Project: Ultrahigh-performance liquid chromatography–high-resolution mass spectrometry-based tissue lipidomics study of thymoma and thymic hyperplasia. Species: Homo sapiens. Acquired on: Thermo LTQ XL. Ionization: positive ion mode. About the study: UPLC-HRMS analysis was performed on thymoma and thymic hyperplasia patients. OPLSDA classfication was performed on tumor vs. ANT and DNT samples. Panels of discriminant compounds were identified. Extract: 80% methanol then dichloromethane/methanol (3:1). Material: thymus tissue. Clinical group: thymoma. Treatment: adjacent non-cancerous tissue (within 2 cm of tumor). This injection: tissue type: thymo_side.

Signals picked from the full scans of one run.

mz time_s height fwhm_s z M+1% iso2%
384.317 1012 7.0e3 18 - - -
944.826 1012 1.8e4 12 - - -
901.748 1012 1.5e4 4 - - -
1046.856 1012 9.7e3 14 - - -
198.267 1013 4.5e4 9 - - -
953.835 1013 4.2e4 9 1 60 -
200.135 1013 2.4e4 14 - - -
942.846 1013 1.5e4 15 1 69 -
315.481 1013 9.1e3 5 - - -
846.626 1013 7.1e3 20 - - -
812.761 1014 1.2e4 11 - - -
429.375 1014 8.9e3 9 - - -
862.764 1014 6.0e3 7 - - -
900.763 1015 2.2e4 5 - - -
952.832 1016 5.9e4 10 - - -
923.788 1016 7.8e3 6 - - -
916.831 1017 5.6e4 10 1 46 -
914.815 1017 4.4e4 8 1 63 -
867.742 1017 1.2e4 7 - - -
1108.910 1017 7.3e3 9 - - -
769.693 1017 7.0e3 25 - - -
980.862 1017 7.0e3 5 - - -
841.727 1017 6.6e3 6 - - -
275.278 1017 6.5e3 38 - - -
287.074 1017 6.3e3 11 - - -
130.086 1017 6.2e3 7 - - -
324.217 1018 8.1e3 9 - - -
429.366 1018 6.7e3 5 - - -
429.391 1019 1.1e4 19 - - -
893.755 1019 8.5e3 6 1 80 -
205.086 1019 8.3e3 7 - - -
200.133 1021 1.7e4 5 - - -
902.739 1022 1.7e4 11 1 57 -
902.780 1022 5.2e4 10 1 58 34
876.749 1022 4.1e4 10 1 57 23
903.872 1022 3.0e4 5 - - -
902.756 1022 2.3e4 13 1 63 -
877.892 1022 1.9e4 6 - - -
385.340 1022 1.4e4 4 - - -
219.454 1022 1.3e4 10 - - -
920.825 1022 1.0e4 16 - - -
959.881 1022 7.9e3 6 - - -
457.399 1022 6.8e3 15 - - -
850.817 1023 2.8e4 9 1 54 -
930.824 1023 1.6e4 7 - - -
200.138 1023 1.3e4 10 - - -
618.344 1023 8.7e3 20 - - -
241.544 1023 8.0e3 12 - - -
315.487 1023 7.7e3 9 - - -
100.650 1024 3.9e4 11 - - -
219.204 1024 2.1e4 11 2 29 -
877.717 1024 1.6e4 5 - - -
225.707 1024 1.5e4 10 - - -
945.864 1024 9.0e3 17 - - -
225.958 1024 8.7e3 9 - - -
283.548 1024 6.0e3 5 - - -
905.857 1025 3.6e4 5 - - -
903.789 1025 2.9e4 5 1 53 -
103.429 1025 2.8e4 11 - - -
956.863 1025 2.3e4 13 1 72 -
946.842 1025 1.2e4 12 - - -
1047.868 1025 8.7e3 11 - - -
198.186 1025 6.2e3 23 - - -
923.744 1026 5.0e4 14 1 57 24
902.866 1026 4.9e4 8 1 36 34
855.742 1026 4.2e4 13 1 58 21
902.769 1026 3.5e4 5 - - -
198.267 1026 3.2e4 12 - - -
876.728 1026 2.7e4 5 1 62 -
200.135 1026 2.4e4 7 - - -
876.900 1026 2.2e4 5 1 75 -
871.716 1026 1.9e4 12 1 62 -
902.728 1026 1.7e4 12 - - -
902.919 1026 1.6e4 6 - - -
876.644 1026 1.3e4 7 3 94 -
902.711 1026 1.1e4 5 - - -
902.937 1026 1.1e4 4 - - -
175.163 1026 1.0e4 16 - - -
876.602 1026 8.3e3 7 - - -
850.749 1027 2.2e4 10 - - -
338.327 1027 1.4e4 15 - - -
429.375 1027 1.1e4 5 - - -
960.893 1027 9.0e3 11 - - -
788.543 1027 7.1e3 10 - - -
603.500 1027 6.4e3 15 - - -
876.855 1028 4.1e4 6 - - -
876.886 1028 3.1e4 11 1 59 -
880.825 1028 2.7e4 12 - - -
902.899 1028 1.8e4 6 1 75 -
905.810 1028 1.4e4 5 - - -
858.791 1028 9.9e3 13 - - -
756.668 1028 8.2e3 11 - - -
835.759 1028 7.5e3 7 - - -
480.415 1028 6.7e3 5 - - -
980.862 1028 6.2e3 7 1 57 -
949.762 1028 6.2e3 7 - - -
275.212 1028 6.0e3 11 - - -
604.506 1028 6.0e3 9 - - -
384.371 1029 1.4e4 5 - - -
859.796 1029 9.9e3 9 - - -
832.776 1029 8.5e3 8 - - -
384.326 1029 8.0e3 7 - - -
368.425 1029 6.6e3 25 - - -
944.862 1030 1.2e4 20 - - -
429.367 1030 7.8e3 37 - - -
121.120 1031 1.1e4 9 - - -
174.128 1031 7.5e3 15 - - -
916.831 1032 3.4e4 11 1 74 -
384.319 1032 6.3e3 17 - - -
838.786 1033 4.9e4 10 1 50 17
918.847 1033 3.0e4 16 1 65 22
921.729 1033 8.4e3 12 - - -
858.741 1033 6.6e3 9 - - -
385.342 1035 8.8e3 7 - - -
428.340 1036 6.4e3 7 - - -
896.718 1038 6.7e3 28 - - -
958.878 1039 3.0e4 10 1 53 -
103.429 1039 1.3e4 6 - - -
100.650 1040 6.6e4 8 - - -
103.653 1040 1.1e4 7 - - -
935.801 1040 7.8e3 11 1 53 -
909.787 1041 3.5e4 12 1 72 20
100.762 1041 1.7e4 6 - - -
338.331 1041 8.3e3 11 - - -
883.772 1042 2.3e4 10 1 64 18
925.761 1042 2.1e4 11 1 63 28
899.748 1042 1.1e4 10 1 60 34
198.264 1043 1.4e4 10 - - -
906.868 1043 1.2e4 12 - - -
904.789 1043 8.0e3 8 - - -
384.360 1044 2.7e4 60 - - -
899.744 1044 1.1e4 13 1 60 -
878.784 1044 7.0e3 15 1 60 -
862.821 1047 7.3e3 10 1 62 -
892.832 1048 2.7e4 11 1 55 17
429.419 1048 1.7e4 26 - - -
385.342 1048 8.5e3 13 - - -
200.135 1048 7.5e3 3 - - -
866.818 1049 1.3e4 25 1 60 -
385.339 1052 9.0e3 17 - - -
429.379 1052 8.4e3 13 - - -
167.013 1052 8.3e3 5 - - -
200.129 1056 7.8e3 5 - - -
880.833 1057 3.7e4 11 1 57 16
384.336 1058 2.3e4 28 - - -
121.120 1058 1.2e4 13 - - -
895.850 1060 6.3e3 14 1 47 -
198.265 1061 1.0e4 5 - - -
429.367 1061 6.0e3 13 - - -
946.878 1062 1.3e4 12 - - -
920.863 1063 1.9e4 13 1 63 -
894.847 1063 9.9e3 15 - - -
384.372 1064 8.9e3 38 - - -
429.366 1064 6.1e3 7 1 32 -
947.880 1065 7.4e3 14 - - -
384.307 1067 5.9e3 5 - - -
200.133 1069 8.0e3 11 - - -
908.864 1070 2.7e4 10 1 62 -
429.418 1070 1.5e4 18 - - -
948.908 1070 6.8e3 11 - - -
934.880 1071 3.1e4 11 1 71 -
960.894 1071 2.9e4 11 1 59 -
121.120 1071 1.2e4 6 - - -
